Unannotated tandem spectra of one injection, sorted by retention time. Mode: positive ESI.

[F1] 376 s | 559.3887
TOP: 272.2003, 288.1952
HIGH: 270.1879
MID: 271.1852, 273.2032, 288.2485, 289.1985, 290.2024

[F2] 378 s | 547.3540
TOP: 288.1947
MID: 175.9156, 251.9348, 259.1989, 273.2072, 287.2255, 288.0346, 289.1989
LOW: 104.1084, 259.1508, 272.1926, 284.1648, 307.0202, 307.2257, 377.8238, 405.8104, 449.2576, 518.3671

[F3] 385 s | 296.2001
TOP: 159.0677, 184.0752
HIGH: 185.0818, 196.0770, 198.0937, 211.0953, 296.1996
MID: 95.0903, 121.1016, 156.0789, 158.0562, 160.0700, 168.0848, 169.0836, 183.0646, 210.0941, 217.1246, 224.1033

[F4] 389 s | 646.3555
TOP: 313.2718
HIGH: 162.0751
MID: 96.0874, 98.9869, 135.0760, 231.0731, 239.2273, 288.1595, 314.2748, 314.7940, 375.9176, 449.2683, 450.2608, 451.2680, 501.5660, 519.1368, 530.3608, 562.1251

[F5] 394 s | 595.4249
TOP: 298.2159
HIGH: 299.2180
MID: 296.2046, 300.2196
LOW: 100.1193, 139.0765, 247.1649, 248.1253, 301.0621, 335.1664

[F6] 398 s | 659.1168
TOP: 281.1373
HIGH: 197.0437, 282.1430
MID: 227.2074, 276.9336, 280.1648, 281.2772, 284.1600, 307.1702, 353.1756, 365.1357, 387.2086, 406.0309, 425.0210, 528.3533, 558.1688, 616.1671, 659.1161

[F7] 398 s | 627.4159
TOP: 314.2112
MID: 88.0406, 260.1689, 274.1685, 282.1847, 294.1766, 305.2536, 307.1937, 315.2137, 328.8393, 339.1523, 343.6589, 400.2041, 433.2275, 477.4979, 480.2383, 491.3134, 625.1754

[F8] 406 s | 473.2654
TOP: 433.2346
MID: 116.0392, 120.9626, 149.1327, 172.9438, 176.9929, 232.2742, 237.9492, 239.2357, 277.9896, 313.2737, 320.1525, 415.2266, 429.8535, 432.1645, 434.2307, 449.1988, 452.8316

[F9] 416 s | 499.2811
TOP: 459.2520
HIGH: 441.2359
MID: 164.0053, 170.1557, 184.0691, 195.0117, 209.8211, 227.0540, 253.0088, 258.1441, 280.1317, 299.8083, 301.3350, 339.2833, 352.1977, 387.3027, 420.0648, 460.2430

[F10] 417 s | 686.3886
TOP: 353.3016
HIGH: 162.0773
MID: 109.1016, 126.0580, 155.0104, 173.0222, 191.0240, 215.0301, 247.0578, 323.2333, 338.2198, 355.3122, 368.3163, 371.2250, 372.2043, 433.2816, 435.1372, 537.2225

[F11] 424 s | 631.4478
TOP: 316.2259
MID: 175.0045, 184.0761, 202.0480, 207.1172, 260.1692, 268.0284, 289.1758, 300.2295, 307.1315, 315.7714, 317.2284, 343.2127, 371.1676, 377.2095, 483.0951, 483.7638, 537.3459

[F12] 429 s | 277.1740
TOP: 175.0617
HIGH: 176.0639, 189.0764
MID: 118.0655, 131.0654, 133.0573, 136.9187, 139.0856, 146.0624, 147.0652, 149.0208, 152.0499, 167.0708, 168.9827, 188.0722, 199.0387, 202.0887, 275.1941

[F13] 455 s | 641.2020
TOP: 260.1649, 641.2022
HIGH: 400.0582, 401.0594, 403.0565, 552.1094, 554.1046, 556.0969
MID: 167.0426, 301.1357, 309.6761, 342.2352, 363.2523, 381.0278, 382.0349, 404.0553, 553.1064, 555.1002

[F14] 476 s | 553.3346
TOP: 407.2721, 553.3319
HIGH: 211.1289, 357.1871
MID: 169.0441, 187.0571, 212.1317, 213.1336, 257.1548, 265.1887, 271.1553, 301.1474, 337.0980, 358.1963, 407.3696, 408.2783, 409.2875, 550.6360

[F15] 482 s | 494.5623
TOP: 85.1001, 109.1029, 111.0578, 124.0849, 125.0002, 149.0432, 155.0405, 187.1197, 225.0667, 232.9233, 251.1596, 270.2758, 281.1308, 306.1018, 352.3845, 353.3030, 391.2404, 477.8067

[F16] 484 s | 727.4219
TOP: 727.4214
HIGH: 435.3098, 581.3733
MID: 109.1002, 158.0495, 184.0743, 248.1721, 253.2013, 315.1023, 333.1060, 379.2119, 384.1810, 400.2354, 433.0904, 433.9637, 531.2742, 542.5085, 605.9709

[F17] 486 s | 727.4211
TOP: 727.4217
HIGH: 315.1035
MID: 86.1004, 129.0503, 164.9325, 184.0715, 199.1694, 265.1496, 311.1331, 321.2318, 337.2820, 338.3324, 366.1462, 435.3008, 516.2824, 531.2733, 666.5031, 668.5112

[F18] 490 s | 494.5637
TOP: 494.5653
MID: 76.9070, 116.0672, 128.0880, 136.9353, 154.9488, 159.0007, 163.0567, 225.2276, 226.1084, 231.1397, 270.2756, 275.1205, 282.0779, 296.1026, 348.1840, 435.3359, 491.4192

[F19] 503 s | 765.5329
TOP: 184.0734, 765.5349
HIGH: 378.3343, 627.5309
MID: 125.0001, 142.0270, 164.0074, 171.1398, 185.0801, 205.1512, 223.1591, 296.1233, 363.2391, 427.1629, 480.5545, 570.8684, 591.5270, 762.6288

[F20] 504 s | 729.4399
TOP: 729.4393
HIGH: 184.0730, 437.3222
MID: 185.0787, 315.1045, 316.1041, 375.2881, 377.2656, 438.3229, 531.2758, 583.3867
LOW: 169.0500, 391.2853, 503.2484, 559.3091, 584.3849, 589.5339, 633.4457

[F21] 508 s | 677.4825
TOP: 677.4843
HIGH: 349.2680, 351.2484, 352.2560
MID: 84.0872, 135.0761, 223.0582, 261.3219, 305.2585, 328.0505, 347.2204, 348.9634, 350.2726, 350.3008, 375.2437, 378.3316, 408.9843, 578.5096

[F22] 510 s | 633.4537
TOP: 633.4540
MID: 81.0724, 271.0897, 286.3099, 305.9275, 308.1740, 311.1557, 311.2910, 321.2204, 333.2876, 346.1615, 347.9501, 349.2789, 351.2455, 363.2766, 389.2136, 453.2546, 481.0310

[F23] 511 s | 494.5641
TOP: 494.5629
MID: 81.0671, 101.0723, 124.0839, 153.0690, 164.0836, 177.1226, 184.0707, 193.2017, 227.1767, 242.3078, 253.1731, 270.3138, 305.2465, 405.2780, 412.2062, 414.3075, 492.3536

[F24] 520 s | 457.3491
TOP: 457.3521
MID: 107.0864, 124.0351, 134.0821, 160.9996, 174.1483, 176.9796, 183.0010, 189.0056, 191.0031, 211.0607, 225.1199, 226.2517, 257.1355, 260.1693, 270.1903, 395.2563, 409.2048

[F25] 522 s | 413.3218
TOP: 413.3197
MID: 83.0603, 113.0945, 125.0264, 137.1281, 143.0067, 151.1492, 167.9378, 174.0484, 175.0674, 184.0789, 206.1626, 213.0316, 221.1941, 226.0033, 291.2207, 297.0981, 410.4799

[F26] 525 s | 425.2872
TOP: 324.3236, 425.2901
HIGH: 326.3070
MID: 104.1084, 109.0973, 140.0699, 147.1224, 161.1383, 184.0719, 193.1548, 199.0210, 203.1941, 207.1804, 212.2002, 212.2408, 228.0254, 298.1653, 324.2559

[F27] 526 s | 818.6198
TOP: 184.0730
MID: 133.0847, 177.1110, 185.0764
LOW: 58.0527, 106.9528, 130.0844, 165.1012, 239.9928, 296.3044, 633.5832, 806.4911

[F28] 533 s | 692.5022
TOP: 692.4998
MID: 89.0581, 177.1145, 184.0735, 193.0442, 264.2682, 297.2288, 314.2686, 335.1154, 348.2801, 366.2795, 377.3177, 393.1607, 400.3309, 401.2741, 403.2515, 475.0118, 643.9918

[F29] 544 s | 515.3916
TOP: 515.3892
MID: 109.1024, 111.1122, 123.1138, 133.0966, 134.0615, 151.1422, 161.1384, 234.1990, 245.1069, 249.2163, 261.1677, 275.1832, 288.1976, 325.2698, 379.3479, 504.0043, 512.3613

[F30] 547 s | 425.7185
TOP: 324.3261, 425.7243
MID: 99.0780, 165.1541, 171.1218, 189.0772, 195.1438, 197.1565, 255.1986, 258.1028, 284.1721, 302.1433, 325.3324, 343.1953, 343.3315, 364.0356, 388.3326, 391.3193

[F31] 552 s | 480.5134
TOP: 480.5133
MID: 102.0981, 111.0786, 123.0829, 135.0784, 228.2341, 254.2823, 255.2871, 256.2643, 258.2764, 284.3002, 294.2175, 312.9769, 328.9835, 361.2830, 423.4324, 439.1274, 464.5333

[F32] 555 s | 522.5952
TOP: 522.5943
MID: 124.0839, 365.2915, 520.5848
LOW: 138.1382, 166.1117, 171.1450, 184.0731, 207.0746, 271.3208, 283.3346, 325.2375, 334.1776, 339.0719, 357.3156, 382.3504, 397.0015, 507.6747

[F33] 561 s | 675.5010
TOP: 675.5026
MID: 184.0692, 255.2430, 275.2725, 293.3150, 316.2315, 317.1052, 321.2022, 345.0646, 351.2250, 371.1774, 376.9440, 439.3561, 457.3017, 531.5295, 660.6754, 672.6511, 673.4896

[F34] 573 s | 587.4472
TOP: 587.4525
MID: 118.0847, 119.0956, 120.0912, 179.1338, 186.1475, 193.1025, 199.1319, 253.1007, 253.2557, 260.1666, 284.2624, 288.1891, 329.1533, 329.2435, 369.2612, 407.2297, 585.4285

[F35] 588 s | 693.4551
TOP: 693.4526
MID: 107.0885, 151.1495, 176.0818, 211.0931, 227.1257, 249.1064, 256.0212, 260.1559, 284.2620, 286.3100, 302.8342, 313.2934, 392.3061, 437.2250, 602.5120, 691.4462, 691.5206

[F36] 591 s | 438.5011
TOP: 438.5033
MID: 115.0713, 125.0644, 125.0867, 127.0776, 145.1064, 157.0814, 165.1164, 186.9888, 217.1921, 227.0687, 229.1643, 257.1833, 259.1700, 260.1575, 266.8420, 272.2856, 436.3121

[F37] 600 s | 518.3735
TOP: 361.1931
HIGH: 417.2580, 473.3164
MID: 146.9149, 164.1039, 176.1317, 178.0999, 202.1666, 227.0142, 249.0559, 261.1672, 305.1270, 322.2791, 362.1948, 387.2785, 421.2586, 441.8042, 473.4040

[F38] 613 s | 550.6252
TOP: 550.6285
MID: 101.0723, 131.0884, 215.1407, 219.0682, 245.1940, 255.2077, 283.0233, 288.1920, 299.3471, 384.1091, 425.7301, 455.3648, 481.3800, 503.3795, 508.5494, 515.4324, 547.3932

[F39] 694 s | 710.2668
TOP: 667.2354, 669.2358
HIGH: 607.3797, 668.2366
MID: 333.0698, 495.2590, 551.3282, 608.4115, 652.2203, 663.4424, 664.4561, 670.2191, 670.2537, 671.2255, 685.2512, 688.2509, 707.4985, 708.2559

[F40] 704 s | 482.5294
TOP: 482.5285
HIGH: 480.5536
MID: 85.0486, 113.1348, 168.0668, 191.1817, 226.2566, 254.2865, 258.2762, 260.8495, 268.3052, 282.3160, 286.3058, 287.2996, 317.1703, 368.2795, 369.1268, 464.5204

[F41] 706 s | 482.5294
TOP: 482.5271
MID: 97.1032, 217.1598, 226.2544, 235.0329, 240.2338, 254.2834, 258.2776, 272.2461, 282.3265, 286.3100, 310.3692, 328.1400, 345.2004, 464.5240, 465.4964, 465.5256, 480.5496

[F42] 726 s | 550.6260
TOP: 550.6296
MID: 135.1199, 137.1330, 162.9982, 177.1702, 178.1373, 196.8632, 204.9860, 215.0824, 227.1198, 230.2429, 279.1874, 284.3123, 355.1507, 375.3398, 506.3094, 510.4281, 535.5509

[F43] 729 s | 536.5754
TOP: 536.5739
MID: 284.2946
LOW: 83.0785, 101.0682, 150.0462, 231.0003, 233.1108, 237.8877, 281.0482, 282.3210, 315.1888, 345.9948, 381.7242, 435.2937, 435.4265, 488.3826, 489.4331, 492.5540

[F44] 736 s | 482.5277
TOP: 482.5282
HIGH: 254.2779, 480.5461
MID: 137.1396, 177.1327, 191.1703, 192.9471, 218.1037, 226.2525, 230.2404, 239.1429, 255.2863, 258.2748, 285.0963, 286.3179, 310.3494, 454.5113, 464.5179

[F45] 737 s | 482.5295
TOP: 482.5267
MID: 153.1280, 183.2082, 231.1062, 242.2860, 254.2810, 255.2838, 258.2825, 435.4973, 464.5125, 465.5222, 480.5516
LOW: 99.0936, 164.0378, 172.1109, 175.0572, 230.2442, 313.1842

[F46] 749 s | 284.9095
TOP: 175.0638, 186.0548
HIGH: 188.0703, 240.2316
MID: 137.0935, 146.0604, 174.0541, 174.1853, 186.0954, 187.0609, 199.0648, 199.9882, 200.0700, 201.0805, 202.0910, 203.0876, 247.2527, 269.1411

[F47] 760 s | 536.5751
TOP: 536.5746
MID: 86.0949, 90.9837, 125.0600, 137.0980, 172.1188, 184.9801, 280.3044, 282.2813, 282.3266, 284.2898, 286.3020, 315.2031, 319.2497, 342.0943, 403.2436, 418.2534, 503.4729

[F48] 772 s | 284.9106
TOP: 175.0619
HIGH: 186.0558, 188.0689
MID: 81.0690, 133.0463, 146.0591, 160.0755, 174.0534, 176.0636, 187.0587, 189.0780, 200.0717, 201.0826, 210.8830, 225.1379, 227.1650, 240.2339, 283.2165

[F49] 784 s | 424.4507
TOP: 424.4499
MID: 90.9778, 95.0804, 116.1053, 130.1612, 135.1242, 149.0207, 152.1453, 170.1499, 184.0293, 195.1429, 205.1078, 206.1996, 221.0521, 261.9866, 270.0558, 337.1482, 377.3014

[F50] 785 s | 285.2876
TOP: 175.0624
HIGH: 147.0682, 186.0535, 188.0685
MID: 102.0333, 117.0516, 124.0855, 129.0588, 146.0580, 157.1829, 158.0188, 174.0596, 176.0661, 177.0666, 187.0612, 189.0704, 200.0645, 240.2319

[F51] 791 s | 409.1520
TOP: 268.0628
HIGH: 270.0605
MID: 124.0888, 138.9924, 204.0199, 210.0098, 212.0130, 227.0380, 228.0245, 229.0137, 230.0242, 231.0132, 245.0498, 251.0394, 267.9674, 269.0610, 271.0611, 309.0829

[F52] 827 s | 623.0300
TOP: 540.0067, 558.0414
HIGH: 113.0502, 127.9867, 199.9373, 244.8671, 262.9275, 291.9169, 295.1863, 338.0949, 375.3472, 393.9770, 415.2909, 445.5013, 530.9648, 555.6539, 569.3868, 598.5076

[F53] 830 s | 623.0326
TOP: 149.9422, 454.9789, 540.0019, 623.0288
HIGH: 185.9548, 204.9775, 249.9134, 285.9536, 323.0544, 336.8682, 464.7916, 517.7610, 531.8910, 545.9650, 562.0969, 574.7168, 579.8892, 608.1608

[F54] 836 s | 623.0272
TOP: 539.9977, 558.0178, 623.0338
HIGH: 203.1232, 289.0002, 290.9296, 317.1931, 331.9934, 400.4663, 442.3228, 453.0304, 457.0119, 458.9048, 460.7932, 466.8077, 514.2208, 559.0204, 562.7236

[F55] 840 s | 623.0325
TOP: 623.0350
HIGH: 86.0654, 125.9865, 193.0470, 257.9363, 291.9336, 306.0041, 319.1540, 331.9500, 357.9695, 415.3277, 451.2976, 475.9890, 501.7173, 540.0032, 558.0638, 585.7291, 614.2493

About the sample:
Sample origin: Pseudomonas aeruginosa
Mass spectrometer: maXis
Study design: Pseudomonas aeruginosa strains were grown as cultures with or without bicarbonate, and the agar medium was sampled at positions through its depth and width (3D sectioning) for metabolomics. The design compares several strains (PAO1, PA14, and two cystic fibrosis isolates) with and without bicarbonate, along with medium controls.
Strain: PACF09
Treatment: bicarbonate
Title: Bicarbonate and Pseudomonas 3D
